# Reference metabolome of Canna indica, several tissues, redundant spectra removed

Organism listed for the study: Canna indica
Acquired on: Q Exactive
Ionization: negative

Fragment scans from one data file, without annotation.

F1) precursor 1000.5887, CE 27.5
strong (>30%): 481.2567 245.0428 152.9957
medium (5-30%): 78.9590 253.2170 171.0063 482.2602
weak (<5%): 96.9694 227.0323

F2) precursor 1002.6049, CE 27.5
strong (>30%): 481.2566 152.9957 245.0428
medium (5-30%): 78.9590 253.2169 171.0062
weak (<5%): 482.2595 227.0323 96.9695

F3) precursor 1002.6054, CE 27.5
strong (>30%): 481.2568 152.9958
medium (5-30%): 78.9590 245.0429 253.2171 171.0063
weak (<5%): 482.2598 227.0325

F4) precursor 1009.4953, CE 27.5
strong (>30%): 577.2682 80.9651
medium (5-30%): 225.0074 94.9808 164.9861 578.2719 79.9573
weak (<5%): 71.0137 152.9862 148.9913

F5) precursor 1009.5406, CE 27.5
strong (>30%): 577.2684 80.9651
medium (5-30%): 225.0073 94.9808 578.2715 164.9863 79.9573
weak (<5%): 152.9860 71.0138 148.9910

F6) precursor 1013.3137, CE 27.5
strong (>30%): 505.0985 300.0273 271.0246
medium (5-30%): 301.0347 255.0297 151.0036 506.1015 243.0296
weak (<5%): 178.9986

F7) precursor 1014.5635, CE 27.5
strong (>30%): 293.2116 294.2152 277.2172 397.1352 101.0245 399.1413 684.0820 662.8640 643.5897 835.8901

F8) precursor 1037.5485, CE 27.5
strong (>30%): 555.2836 80.9651
medium (5-30%): 225.0072 94.9808 556.2873 164.9862 79.9573
weak (<5%): 152.9862 148.9913 78.9859

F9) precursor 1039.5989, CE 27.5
strong (>30%): 152.9958 78.9590 520.2675
medium (5-30%): 433.2356 96.9696
weak (<5%): 171.0062 521.2705

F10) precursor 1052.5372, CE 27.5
strong (>30%): 577.2684 80.9651
medium (5-30%): 225.0073 578.2713 94.9809 164.9862 79.9573
weak (<5%): 148.9913 152.9864 78.9859

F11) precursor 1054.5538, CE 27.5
strong (>30%): 577.2685 80.9651
medium (5-30%): 225.0073 94.9808 164.9863 578.2713 79.9573
weak (<5%): 152.9862 148.9913 134.9758

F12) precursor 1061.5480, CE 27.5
strong (>30%): 579.2841 80.9652
medium (5-30%): 225.0073 94.9808 164.9863 580.2872 79.9573
weak (<5%): 152.9863 148.9914 122.9759

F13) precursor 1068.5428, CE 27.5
strong (>30%): 593.2726 152.9958 78.9590 277.2170
medium (5-30%): 241.0117 594.2764 96.9696 315.0487 223.0012

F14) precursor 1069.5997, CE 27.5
strong (>30%): 277.2170 502.2938
medium (5-30%): 78.9590 593.2720 594.2750 152.9959 503.2967 278.2209 552.2848
weak (<5%): 551.2536

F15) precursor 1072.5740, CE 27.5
strong (>30%): 595.2886 152.9958 279.2328 78.9590
medium (5-30%): 241.0117 596.2922 223.0013 96.9696 315.0488
weak (<5%): 280.2362

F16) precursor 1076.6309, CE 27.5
strong (>30%): 555.2838
medium (5-30%): 80.9651 225.0073 94.9808 556.2870 164.9862
weak (<5%): 79.9573 152.9863 148.9913 122.9758

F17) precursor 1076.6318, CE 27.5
strong (>30%): 555.2837
medium (5-30%): 80.9651 225.0072 556.2870 94.9808 164.9861
weak (<5%): 79.9574 152.9861 255.2326 148.9913

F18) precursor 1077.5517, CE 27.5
strong (>30%): 595.2886 279.2327 78.9590 152.9958
medium (5-30%): 241.0117 96.9696 596.2916
weak (<5%): 315.0485 280.2359

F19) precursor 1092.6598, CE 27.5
strong (>30%): 279.2327 504.3093
medium (5-30%): 78.9590
weak (<5%): 505.3125 277.2172 578.3457 280.2360 242.0798

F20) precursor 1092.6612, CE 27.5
strong (>30%): 504.3094 279.2327
medium (5-30%): 78.9590 277.2171 224.0692 505.3123
weak (<5%): 578.3466 280.2362 152.9959 168.0431

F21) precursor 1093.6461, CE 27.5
strong (>30%): 502.2935 277.2169
medium (5-30%): 577.2678 78.9590 503.2969
weak (<5%): 576.3303 80.9651 278.2203 242.0798 225.0072

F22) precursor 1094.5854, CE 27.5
strong (>30%): 577.2681
medium (5-30%): 80.9651 225.0073 94.9808 578.2714 164.9862 79.9573
weak (<5%): 152.9863 148.9913 122.9758

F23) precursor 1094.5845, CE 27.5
strong (>30%): 577.2682 80.9651
medium (5-30%): 277.2170 225.0073 502.2940 503.2973 94.9808 578.2714 164.9862 79.9573

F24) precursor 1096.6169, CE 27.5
strong (>30%): 579.3062 277.2172 502.2938 278.2206 503.2975 578.2703 504.2998
medium (5-30%): 80.9651 577.2674 279.2233

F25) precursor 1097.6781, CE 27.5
strong (>30%): 279.2327 504.3093
medium (5-30%): 577.2684 578.2708 80.9652 505.3123 78.9590
weak (<5%): 280.2360 578.3488 225.0072

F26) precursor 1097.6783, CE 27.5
strong (>30%): 504.3092 279.2326
medium (5-30%): 78.9590 224.0692 579.2831 505.3125
weak (<5%): 578.3462 280.2361 152.9961 168.0429

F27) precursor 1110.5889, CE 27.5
strong (>30%): 593.2726 152.9958 78.9590 277.2170
medium (5-30%): 241.0117 594.2761 223.0011 96.9696 315.0485

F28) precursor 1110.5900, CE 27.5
strong (>30%): 593.2727 78.9590 277.2170 152.9958
medium (5-30%): 241.0118 96.9696 594.2755
weak (<5%): 315.0488

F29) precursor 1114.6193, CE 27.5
strong (>30%): 595.2887 152.9958 279.2328 78.9591
medium (5-30%): 241.0118 596.2919 223.0011 96.9696 315.0486
weak (<5%): 280.2367

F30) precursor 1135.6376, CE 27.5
strong (>30%): 481.2569 245.0429 152.9958 78.9590
medium (5-30%): 253.2171 171.0064 482.2602
weak (<5%): 96.9695 579.2849 227.0326

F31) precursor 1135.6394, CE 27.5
strong (>30%): 481.2568 245.0429 152.9958
medium (5-30%): 78.9590 253.2171 171.0063 482.2602
weak (<5%): 227.0324 96.9696

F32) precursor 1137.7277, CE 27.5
strong (>30%): 677.4965
medium (5-30%): 678.4996 225.1608 415.2336 451.3289 83.0502
weak (<5%): 373.2228 101.0244 81.0346 659.4854

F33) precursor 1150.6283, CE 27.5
strong (>30%): 474.2621 277.2169
medium (5-30%): 196.0378 475.2657 140.0117
weak (<5%): 278.2206 214.0484 152.9958

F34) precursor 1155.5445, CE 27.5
strong (>30%): 577.2681 80.9651
medium (5-30%): 225.0073 94.9808 578.2715 164.9862 79.9573
weak (<5%): 152.9863 148.9913 122.9758

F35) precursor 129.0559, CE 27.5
strong (>30%): 129.0559
medium (5-30%): 70.9840 111.6920 85.0294 91.5978

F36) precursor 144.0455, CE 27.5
strong (>30%): 144.0455
weak (<5%): 102.0352

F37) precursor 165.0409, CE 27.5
strong (>30%): 149.0096
medium (5-30%): 121.0296 165.0410 74.9907 91.0223
weak (<5%): 150.0091 93.0014 137.0246

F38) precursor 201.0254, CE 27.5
strong (>30%): 59.0138
medium (5-30%): 201.0254 157.0356

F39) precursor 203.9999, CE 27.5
strong (>30%): 61.9883
weak (<5%): 59.0138

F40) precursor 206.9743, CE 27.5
strong (>30%): 61.9883
medium (5-30%): 206.9744

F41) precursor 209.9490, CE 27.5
strong (>30%): 61.9883 209.9488
weak (<5%): 124.0404

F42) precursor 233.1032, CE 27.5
strong (>30%): 233.1032 217.0719 149.0095
medium (5-30%): 134.9940 74.9906
weak (<5%): 59.0138 218.0732 161.0639 150.0089

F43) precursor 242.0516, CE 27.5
strong (>30%): 61.9883

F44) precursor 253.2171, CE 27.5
strong (>30%): 253.2170
medium (5-30%): 59.0138
weak (<5%): 193.0717

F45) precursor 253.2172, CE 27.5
strong (>30%): 253.2172 59.0138
medium (5-30%): 158.9217

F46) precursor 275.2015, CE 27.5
strong (>30%): 231.2115 275.2011
medium (5-30%): 232.2150
weak (<5%): 59.0139

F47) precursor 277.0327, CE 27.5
strong (>30%): 96.9696 78.9590

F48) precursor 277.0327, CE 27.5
strong (>30%): 96.9696 78.9590

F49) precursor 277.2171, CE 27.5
strong (>30%): 277.2170
weak (<5%): 59.0138 259.2062 275.2008

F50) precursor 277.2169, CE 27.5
strong (>30%): 277.2169
weak (<5%): 59.0136

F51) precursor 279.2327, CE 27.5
strong (>30%): 279.2327
weak (<5%): 69.4391

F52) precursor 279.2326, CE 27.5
strong (>30%): 279.2326
weak (<5%): 59.0136

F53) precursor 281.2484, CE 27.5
strong (>30%): 281.2484
weak (<5%): 70.2499

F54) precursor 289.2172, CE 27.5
strong (>30%): 289.2171

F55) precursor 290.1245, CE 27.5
strong (>30%): 61.9883

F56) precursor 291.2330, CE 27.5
strong (>30%): 291.2328
medium (5-30%): 61.9883
weak (<5%): 289.0752 209.0127 149.0092 217.0716 74.9908 59.0138 120.9664 107.0462

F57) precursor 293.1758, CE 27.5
strong (>30%): 221.1545 236.1053 220.1468
medium (5-30%): 293.1759 71.0138 192.1156 222.1579 205.1234 237.1094
weak (<5%): 177.0922

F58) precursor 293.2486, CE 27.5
strong (>30%): 293.2484
medium (5-30%): 96.9601 221.1546
weak (<5%): 236.1050 220.1459 193.1597 61.9882 192.1156 68.9956 71.0135

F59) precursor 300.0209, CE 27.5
strong (>30%): 61.9883

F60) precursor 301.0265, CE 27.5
strong (>30%): 159.0148 59.0138 301.0266
medium (5-30%): 201.0255 115.0251 117.0044 160.0161
weak (<5%): 259.0163 157.0355
